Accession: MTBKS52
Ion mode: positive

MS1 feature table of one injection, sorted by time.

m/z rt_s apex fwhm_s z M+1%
615.551 952 3.3e1 4 - -
102.082 952 2.6e1 5 - -
649.646 953 7.7e1 7 - -
575.531 953 6.3e1 9 - -
583.602 953 6.2e1 6 - -
656.620 953 7.4e1 8 - -
635.627 953 6.9e1 4 - -
443.330 954 3.1e1 3 - -
623.626 954 8.1e1 7 - -
609.599 955 7.5e1 6 - -
626.611 955 5.2e1 5 - -
458.469 955 1.9e1 5 - -
674.648 955 7.3e1 10 - -
139.987 955 7.2e1 5 - -
686.658 956 6.9e1 6 - -
673.670 957 4.2e1 4 - -
145.945 957 1.9e1 3 - -
223.991 957 6.2e1 2 - -
589.563 957 6.1e1 3 - -
545.480 957 3.1e1 6 - -
338.346 958 4.6e1 5 - -
539.529 958 8.0e1 4 - -
651.666 958 5.1e1 4 - -
495.460 958 2.8e1 6 - -
694.743 959 2.7e1 3 - -
722.668 959 2.3e1 4 - -
643.580 959 3.5e1 4 - -
521.492 960 4.4e1 5 - -
143.960 960 7.8e1 8 - -
449.342 960 2.0e1 4 - -
186.979 961 6.8e1 8 - -
113.033 961 1.6e1 4 - -
563.531 962 7.5e1 7 - -
617.572 962 6.6e1 6 - -
494.477 962 6.4e1 3 - -
458.461 962 1.7e1 2 - -
645.609 962 4.8e1 4 - -
633.615 963 7.3e1 5 - -
551.513 963 6.4e1 4 - -
555.547 963 5.7e1 5 - -
